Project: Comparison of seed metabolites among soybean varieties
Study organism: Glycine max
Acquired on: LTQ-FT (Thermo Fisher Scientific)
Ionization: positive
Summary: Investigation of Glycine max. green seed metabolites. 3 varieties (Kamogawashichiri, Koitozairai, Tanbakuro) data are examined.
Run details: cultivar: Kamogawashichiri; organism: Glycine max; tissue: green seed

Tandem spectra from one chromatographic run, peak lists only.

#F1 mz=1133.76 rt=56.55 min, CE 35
665.36;1
666.43;1
859.39;1
892.45;2
1043.47;3
1044.59;2
1083.68;1
1101.50;100
1102.52;45

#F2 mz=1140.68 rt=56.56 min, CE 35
879.56;1
897.49;2
914.49;1
1010.62;3
1011.57;3
1052.96;1
1053.84;1
1054.65;2
1055.58;1
1081.63;100
1082.62;48
1083.69;21
1084.79;6
1111.64;2
1121.71;32
1122.67;20
1123.64;8
1124.76;2

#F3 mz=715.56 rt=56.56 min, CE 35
516.48;1
534.33;15
535.38;6
552.23;4
573.45;11
574.50;3
696.40;100
697.39;36

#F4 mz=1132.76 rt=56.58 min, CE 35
665.50;2
892.42;2
1043.51;5
1083.64;2
1101.47;100
1102.40;3

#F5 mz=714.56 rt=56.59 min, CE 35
516.50;2
533.81;2
534.50;15
552.09;2
573.39;8
574.57;3
696.36;100
697.40;3

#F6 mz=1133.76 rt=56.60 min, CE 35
665.05;2
666.10;1
892.51;1
1043.08;2
1043.82;2
1044.58;2
1083.52;1
1101.44;100
1102.48;48

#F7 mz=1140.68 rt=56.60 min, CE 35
914.54;1
1010.65;5
1011.65;5
1012.72;1
1053.64;3
1054.71;2
1077.64;1
1081.66;100
1082.67;57
1083.64;21
1084.74;6
1111.62;2
1112.74;2
1121.67;33
1122.69;22
1123.69;11
1124.76;3

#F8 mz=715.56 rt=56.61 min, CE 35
516.68;2
517.64;1
534.39;20
535.47;6
552.16;4
553.39;2
573.55;12
574.64;3
696.38;100
697.41;41

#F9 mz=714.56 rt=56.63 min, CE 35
516.50;3
534.40;16
552.00;2
573.44;12
574.63;3
696.43;100
697.42;3

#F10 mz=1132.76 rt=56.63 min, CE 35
665.44;3
892.37;1
1043.38;4
1083.81;2
1100.88;8
1101.48;100
1102.52;3

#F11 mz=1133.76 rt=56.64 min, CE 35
665.29;2
666.40;1
1043.46;2
1044.38;2
1083.62;1
1101.52;100
1102.49;43

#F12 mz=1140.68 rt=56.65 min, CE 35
914.60;1
966.63;5
967.60;4
981.00;1
1010.66;4
1011.70;3
1037.61;1
1053.61;4
1054.61;2
1081.62;100
1082.67;58
1083.72;23
1084.79;5
1111.65;4
1121.71;34
1122.63;25
1123.63;8
1124.76;3

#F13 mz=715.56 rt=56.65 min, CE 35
313.49;1
534.36;10
535.36;3
552.08;3
573.50;100
574.56;38
575.61;7
660.66;1
696.43;80
697.44;30

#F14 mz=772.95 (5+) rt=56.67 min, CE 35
747.93;2
753.26;3
753.93;4
755.20;2
894.96;2
904.97;8
905.91;2
912.57;1
917.40;2
923.32;2
924.10;3
924.99;1
925.98;2
929.07;2
929.86;22
931.10;1
934.83;3
937.18;3
938.01;4
938.91;3
941.80;100
942.89;12

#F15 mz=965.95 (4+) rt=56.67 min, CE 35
904.87;36
919.88;92
920.50;75
934.99;29
941.73;90
942.74;29
950.79;68
1145.49;25
1154.29;30
1174.48;25
1182.91;30
1183.72;27
1201.02;49
1206.64;53
1210.28;45
1215.64;52
1216.34;100
1217.06;39
1239.03;37
1250.03;33
1255.13;95
1256.34;38

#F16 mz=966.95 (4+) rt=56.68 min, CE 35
905.21;15
920.07;100
921.15;12
937.46;16
941.48;52
942.27;23
950.94;41
1154.26;23
1183.57;16
1193.26;13
1201.81;25
1206.09;15
1206.70;36
1207.37;15
1210.56;15
1215.79;60
1216.42;30
1217.18;35
1245.42;12
1250.04;17
1255.04;43
1255.84;41

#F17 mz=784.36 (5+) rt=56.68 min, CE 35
759.45;3
764.46;5
765.14;10
766.15;3
770.12;3
905.79;2
909.73;3
919.07;7
930.64;3
931.52;4
938.22;3
940.95;3
943.83;24
944.56;13
945.30;3
948.23;4
949.22;3
951.33;4
952.51;15
955.79;100
956.48;94
957.73;2

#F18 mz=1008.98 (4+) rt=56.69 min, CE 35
950.54;30
951.51;16
957.78;22
958.55;14
961.95;26
962.79;100
972.10;22
976.75;19
981.22;13
983.82;27
984.45;46
1202.22;18
1206.68;25
1207.72;14
1215.83;50
1216.67;83
1217.87;12
1262.98;19
1302.50;33
1307.42;13
1311.98;59
1312.88;27

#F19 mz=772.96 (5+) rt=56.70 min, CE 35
747.84;4
753.50;13
754.49;2
896.04;3
904.81;4
905.48;5
917.13;2
919.96;2
923.01;4
924.03;5
924.87;3
927.32;2
929.51;20
930.22;19
931.05;3
934.81;8
937.13;5
937.92;9
938.57;5
941.50;95
942.15;100
943.28;4

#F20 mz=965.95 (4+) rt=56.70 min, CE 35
895.08;14
904.68;15
913.04;11
916.25;13
919.76;50
920.41;44
937.22;14
940.86;15
941.66;35
944.23;13
948.55;12
951.24;30
1154.03;19
1170.58;12
1193.45;17
1200.63;10
1201.54;23
1206.36;13
1207.01;31
1216.01;100
1216.90;30
1255.15;33

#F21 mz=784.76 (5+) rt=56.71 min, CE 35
742.19;3
764.98;16
765.85;3
905.59;2
913.29;2
919.33;6
920.20;3
923.98;2
931.44;3
934.74;2
937.79;3
938.72;3
941.18;2
943.54;7
944.34;29
948.66;3
949.51;2
951.40;4
952.07;4
952.72;10
955.87;100
956.64;65

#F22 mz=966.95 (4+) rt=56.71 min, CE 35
904.69;20
912.60;15
919.89;94
934.18;15
935.16;25
941.46;24
942.08;19
951.00;38
1154.05;37
1174.18;16
1200.95;22
1201.86;25
1206.82;45
1210.83;18
1215.67;40
1216.40;100
1217.05;34
1229.85;14
1249.18;26
1254.54;29
1255.26;57
1256.09;18

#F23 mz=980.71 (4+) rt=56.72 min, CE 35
927.05;24
929.29;22
934.23;95
944.12;20
949.06;24
951.06;41
951.90;18
955.75;57
956.43;43
1154.28;29
1187.26;25
1201.49;27
1204.47;17
1206.72;44
1216.13;100
1216.91;58
1217.73;17
1240.98;20
1268.16;19
1269.45;18
1273.95;85
1274.76;71

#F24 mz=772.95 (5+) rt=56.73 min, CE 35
748.06;3
753.37;6
753.99;6
881.11;2
895.41;3
898.40;2
901.72;3
904.79;7
905.43;7
912.50;4
923.99;9
929.51;19
930.17;18
931.02;2
934.48;9
935.43;4
937.15;5
938.22;10
939.17;2
941.53;100
942.20;85
943.23;5

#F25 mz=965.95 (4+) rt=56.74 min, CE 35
912.53;15
919.79;86
920.94;14
934.25;11
934.97;14
937.20;16
941.50;56
942.27;21
950.58;20
951.32;24
1153.74;17
1154.64;25
1155.47;12
1170.54;15
1183.55;13
1201.32;13
1206.25;24
1207.20;34
1216.00;100
1216.87;58
1254.88;44
1255.73;36

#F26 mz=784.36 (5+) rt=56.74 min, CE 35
742.11;2
759.70;2
764.97;8
765.74;2
905.48;3
909.59;2
919.14;4
919.83;2
923.50;1
931.26;1
932.53;1
937.75;2
938.41;3
939.28;1
944.14;22
945.17;2
949.08;6
951.68;4
952.44;3
953.22;3
955.50;7
956.22;100

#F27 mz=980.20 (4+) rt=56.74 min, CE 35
926.32;16
929.65;15
930.76;18
933.81;45
934.48;61
944.36;15
950.47;15
951.31;15
956.11;51
958.29;21
960.87;20
1154.08;26
1154.72;16
1183.05;18
1206.71;18
1207.40;18
1210.47;20
1215.97;100
1216.82;87
1267.82;19
1274.14;79
1274.98;32

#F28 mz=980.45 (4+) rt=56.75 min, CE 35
909.48;18
929.62;21
930.26;23
934.05;100
934.87;34
951.07;17
952.00;20
955.87;40
956.72;24
1153.98;26
1206.52;42
1207.25;37
1210.09;28
1212.28;23
1215.69;38
1216.43;84
1217.17;30
1259.42;17
1268.02;17
1268.74;26
1274.15;89
1275.27;20

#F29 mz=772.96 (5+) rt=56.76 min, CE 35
730.80;2
751.06;1
753.81;7
755.27;2
894.91;2
905.13;6
912.35;1
914.10;1
923.88;4
925.01;1
927.16;1
929.37;7
930.10;15
931.05;2
934.60;3
935.26;1
937.55;3
938.48;5
940.97;2
941.93;100

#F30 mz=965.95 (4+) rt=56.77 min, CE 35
904.60;16
912.91;20
919.75;93
920.63;43
927.00;17
933.99;27
937.53;23
941.48;61
951.08;53
1153.87;18
1182.84;24
1201.26;20
1206.67;30
1207.56;16
1210.77;21
1216.00;100
1216.74;49
1239.32;17
1249.10;20
1250.01;17
1255.22;80
1256.22;18

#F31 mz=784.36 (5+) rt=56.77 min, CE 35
759.26;3
762.04;2
765.10;8
765.84;2
905.03;2
909.58;2
912.48;3
919.13;5
919.87;2
923.68;2
930.96;3
937.00;2
938.15;5
938.97;2
943.93;25
944.94;7
948.76;7
951.28;2
952.15;9
953.10;3
955.64;41
956.38;100

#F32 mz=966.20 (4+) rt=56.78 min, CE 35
905.64;23
915.21;19
919.76;31
920.52;17
941.43;68
942.28;23
943.98;17
947.05;18
950.65;40
1193.43;15
1196.75;17
1202.52;22
1206.78;19
1207.77;17
1210.32;16
1216.02;71
1216.79;100
1239.22;23
1249.63;25
1250.41;17
1254.89;18
1255.50;47

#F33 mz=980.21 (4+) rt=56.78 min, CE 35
923.12;15
926.69;17
929.76;33
930.90;15
933.99;61
934.79;53
951.74;18
952.66;15
955.71;45
956.62;34
957.44;18
1154.14;36
1201.77;20
1206.40;20
1207.22;34
1210.69;20
1215.99;86
1216.97;67
1225.22;15
1268.69;20
1274.24;100
1274.97;28

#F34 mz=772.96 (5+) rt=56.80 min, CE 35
731.03;2
748.42;2
753.59;9
754.60;2
895.31;2
905.10;7
906.01;1
912.43;1
916.71;1
919.75;1
923.37;3
924.12;3
925.20;1
929.75;20
930.53;7
934.62;6
935.36;2
937.49;4
938.42;5
939.17;1
941.27;16
942.01;100

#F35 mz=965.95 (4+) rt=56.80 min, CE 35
919.82;89
920.81;23
934.96;25
941.69;64
950.88;71
1134.29;19
1154.23;61
1183.12;27
1200.97;28
1206.22;26
1206.92;31
1207.86;27
1210.03;20
1215.76;93
1216.57;100
1217.28;24
1239.43;18
1245.58;26
1249.19;24
1250.05;23
1255.10;93
1256.12;35

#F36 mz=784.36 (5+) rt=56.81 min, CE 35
765.03;17
905.50;3
906.30;2
909.27;4
915.57;2
918.80;2
919.49;4
920.12;2
930.79;2
931.76;2
934.08;2
938.05;7
939.12;3
943.62;11
944.37;24
948.67;4
949.32;5
951.28;3
952.09;7
953.00;9
955.66;71
956.48;100

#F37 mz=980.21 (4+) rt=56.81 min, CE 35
934.01;64
934.65;35
950.85;16
951.98;16
955.61;56
956.84;15
957.69;14
961.73;13
1154.04;24
1155.03;12
1183.93;15
1201.29;16
1206.21;12
1207.19;19
1208.23;14
1216.09;100
1217.14;24
1225.26;13
1265.16;12
1268.08;25
1274.01;43
1274.71;41

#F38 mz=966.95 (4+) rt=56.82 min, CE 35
904.79;17
912.59;19
919.99;100
934.62;18
941.52;59
942.40;15
950.51;28
951.27;16
1132.85;12
1139.71;13
1153.76;17
1154.48;23
1183.26;12
1201.27;16
1206.45;28
1207.21;14
1216.03;78
1217.00;53
1217.63;14
1245.65;14
1254.70;37
1255.53;40

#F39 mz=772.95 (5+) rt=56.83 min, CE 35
730.68;3
747.88;2
753.59;9
862.75;2
881.13;2
895.45;3
904.78;10
905.50;11
912.81;2
916.81;3
923.98;5
925.29;3
927.56;2
929.96;42
934.19;3
935.13;5
937.13;4
938.11;10
939.00;4
941.36;66
942.06;100
943.09;5

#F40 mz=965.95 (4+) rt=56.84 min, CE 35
895.19;21
913.22;17
920.03;75
929.83;24
937.13;23
941.37;56
942.93;12
950.82;21
1153.87;17
1155.48;13
1157.23;16
1191.75;11
1206.73;25
1207.65;13
1210.26;31
1216.10;100
1217.03;55
1218.18;18
1235.99;11
1246.02;18
1255.22;51
1256.18;16

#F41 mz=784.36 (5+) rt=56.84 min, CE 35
759.44;2
764.55;2
765.18;9
766.06;2
905.18;2
909.44;1
915.51;1
919.18;4
923.46;1
931.41;3
934.00;1
938.14;4
938.85;2
941.82;2
943.95;20
944.89;8
948.52;2
949.26;3
951.85;3
952.62;4
955.51;16
956.27;100

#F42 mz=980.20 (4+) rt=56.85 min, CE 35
930.30;16
934.01;68
934.78;31
945.02;19
951.56;21
954.88;41
955.80;50
956.82;30
1154.05;25
1155.03;32
1179.37;19
1201.23;17
1202.38;19
1206.49;43
1207.43;38
1210.68;26
1211.90;30
1215.90;75
1216.55;54
1258.18;28
1274.16;100
1275.15;43

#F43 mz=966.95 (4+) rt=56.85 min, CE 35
905.22;29
912.04;26
919.74;79
920.45;39
937.74;26
941.72;75
942.48;30
944.10;24
950.96;25
951.72;22
1154.63;35
1193.21;27
1201.15;23
1206.24;34
1207.20;48
1215.68;57
1216.43;85
1217.37;29
1245.59;19
1254.47;23
1255.29;100
1256.08;22

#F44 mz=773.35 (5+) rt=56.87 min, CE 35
748.25;2
753.65;4
754.34;2
895.20;2
904.76;3
905.46;3
906.23;1
913.82;2
922.48;1
923.58;1
924.34;2
927.36;1
929.39;4
930.06;17
934.58;5
935.21;1
937.28;3
938.26;6
940.91;3
941.91;100

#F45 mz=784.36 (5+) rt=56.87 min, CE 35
741.92;1
764.36;3
765.24;6
766.05;2
905.41;1
909.47;2
911.17;1
919.12;3
920.02;1
931.69;1
936.74;1
938.05;4
941.65;2
943.99;22
945.00;3
948.43;2
949.23;4
951.53;5
952.62;3
953.47;2
956.12;100
957.72;1

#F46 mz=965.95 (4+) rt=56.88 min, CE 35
904.38;12
919.87;72
920.84;23
941.36;28
942.10;25
943.83;17
951.16;27
1154.09;25
1173.42;13
1184.09;14
1192.91;19
1193.99;19
1197.29;13
1206.10;25
1207.06;39
1216.18;100
1217.50;29
1229.75;15
1249.74;23
1254.82;35
1255.59;39
1256.30;20

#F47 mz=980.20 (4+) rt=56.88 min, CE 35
912.08;11
918.60;13
933.86;23
934.57;41
951.40;20
955.79;19
956.91;12
959.66;11
962.12;19
965.01;10
1154.09;47
1161.77;11
1201.39;17
1202.29;16
1207.49;12
1208.41;11
1216.23;100
1217.21;34
1219.95;11
1273.69;18
1274.32;26
1275.28;17

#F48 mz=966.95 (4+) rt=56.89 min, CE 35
904.64;13
913.20;16
919.84;77
920.59;34
937.42;12
941.60;68
950.85;49
1154.04;35
1154.73;13
1182.63;12
1193.12;19
1200.45;14
1201.42;16
1206.10;24
1206.93;36
1215.69;88
1216.55;100
1245.73;14
1249.22;23
1254.98;76
1255.82;42
1256.53;12

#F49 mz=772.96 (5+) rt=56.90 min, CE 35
744.04;2
748.19;3
753.64;15
754.69;2
756.02;2
904.97;8
912.96;2
916.98;2
919.09;2
923.76;6
924.46;2
926.19;2
929.46;26
930.21;21
934.53;7
935.35;2
937.37;6
938.21;4
941.07;10
941.68;100
942.30;56
943.25;4

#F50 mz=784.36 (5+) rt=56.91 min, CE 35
759.46;2
760.70;2
764.55;3
765.32;12
905.41;3
912.25;3
919.15;5
920.03;3
931.83;3
937.61;3
939.48;3
943.43;5
944.10;27
944.95;7
947.60;2
948.60;5
949.42;4
951.27;4
952.12;8
952.94;3
955.80;100
956.56;67

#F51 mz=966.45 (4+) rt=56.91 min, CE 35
916.00;26
919.78;57
920.54;50
940.84;18
941.76;85
950.12;20
951.14;33
1153.56;17
1154.27;25
1183.76;20
1192.74;17
1206.26;24
1207.03;34
1215.38;16
1216.01;100
1216.77;61
1217.51;39
1222.29;16
1234.79;18
1249.38;22
1254.70;36
1255.71;46

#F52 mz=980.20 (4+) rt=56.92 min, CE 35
929.63;30
934.14;100
949.45;29
950.52;33
951.78;23
952.72;25
955.09;28
956.10;55
962.06;21
1153.74;23
1170.58;19
1183.37;24
1206.46;41
1207.55;19
1215.80;92
1216.75;76
1225.78;26
1268.31;22
1269.38;27
1274.00;47
1274.62;22
1275.22;26

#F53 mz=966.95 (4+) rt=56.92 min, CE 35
904.71;24
912.52;27
915.97;27
919.49;27
920.16;94
934.62;21
936.90;28
941.42;79
942.14;44
951.05;73
1153.84;27
1154.56;25
1160.75;22
1201.23;45
1206.31;28
1207.06;30
1211.19;23
1216.02;99
1216.90;100
1249.82;20
1254.77;56
1255.48;72

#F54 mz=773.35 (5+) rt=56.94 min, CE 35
747.98;2
753.55;8
754.41;2
755.63;4
895.39;2
901.13;2
905.20;6
906.20;2
920.00;2
923.73;4
924.50;3
927.42;3
929.19;3
929.80;22
930.62;6
933.87;3
934.80;3
935.79;2
936.93;4
938.18;9
941.28;40
942.04;100

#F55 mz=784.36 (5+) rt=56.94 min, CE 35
759.50;2
765.00;8
765.73;2
905.31;2
919.53;2
931.70;2
934.04;1
936.87;1
938.13;4
939.10;2
941.30;2
943.58;3
944.29;17
945.29;2
948.59;3
949.28;4
951.58;4
952.57;4
953.19;2
955.29;2
956.14;100
957.52;2

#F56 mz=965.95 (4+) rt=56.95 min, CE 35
894.80;17
895.62;15
919.45;31
920.21;100
922.85;17
934.51;16
941.57;82
942.48;21
1154.08;25
1183.00;15
1183.84;16
1201.32;30
1206.13;19
1206.80;48
1207.70;18
1215.79;53
1216.42;86
1217.58;26
1239.18;20
1240.31;16
1255.00;43
1255.91;24

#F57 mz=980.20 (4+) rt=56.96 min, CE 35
927.38;18
930.51;22
934.30;83
949.05;19
955.49;30
956.19;48
957.18;31
962.10;19
1201.56;20
1202.67;18
1206.26;33
1207.10;35
1211.90;18
1215.80;100
1216.81;69
1217.69;17
1252.37;23
1258.85;28
1259.58;18
1264.81;24
1268.87;29
1274.27;98

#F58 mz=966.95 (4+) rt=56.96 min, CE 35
904.40;23
905.22;16
920.00;100
934.98;17
937.85;19
941.19;40
942.02;60
950.91;36
1154.03;32
1155.03;19
1193.25;27
1201.00;17
1206.80;46
1211.15;16
1216.26;98
1217.10;40
1238.89;14
1240.04;14
1245.73;17
1249.44;15
1254.79;35
1255.52;64

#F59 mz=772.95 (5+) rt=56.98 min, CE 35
753.78;9
755.03;1
894.93;1
895.71;1
905.01;5
905.78;2
917.01;1
918.25;1
924.20;3
924.97;2
927.55;1
930.07;24
934.55;4
935.50;2
937.11;3
938.27;7
941.26;8
941.98;100

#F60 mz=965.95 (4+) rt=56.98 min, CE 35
895.22;23
912.66;32
915.56;18
919.63;60
920.32;90
929.99;21
941.47;81
942.33;23
950.91;41
1144.57;21
1153.82;18
1154.59;26
1201.19;26
1202.10;23
1206.69;31
1207.51;20
1215.90;100
1216.62;58
1217.33;25
1249.86;19
1254.55;23
1255.44;87

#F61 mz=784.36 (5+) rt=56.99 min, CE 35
742.06;2
759.77;1
764.28;1
764.95;6
765.58;3
909.80;2
913.01;1
915.52;2
919.36;3
931.48;1
933.95;2
937.96;3
938.84;1
943.75;12
944.49;9
948.38;1
949.00;3
951.54;8
952.63;5
955.44;9
956.22;100
957.45;2

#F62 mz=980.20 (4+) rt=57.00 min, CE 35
927.77;14
929.74;19
933.71;32
934.37;69
948.77;20
950.80;21
951.71;16
952.75;15
955.80;59
956.95;20
1153.71;20
1172.39;15
1201.41;20
1206.98;35
1210.29;17
1215.87;100
1216.91;56
1224.91;18
1264.90;30
1269.48;21
1273.94;32
1274.76;49

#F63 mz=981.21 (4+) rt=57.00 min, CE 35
927.28;33
929.70;19
934.16;79
943.78;20
949.91;27
951.17;21
952.40;22
955.88;47
956.89;27
957.74;20
962.03;26
964.84;18
1174.54;17
1201.91;22
1206.44;44
1207.59;19
1215.51;40
1216.12;63
1216.94;100
1224.64;18
1274.24;88
1275.15;29
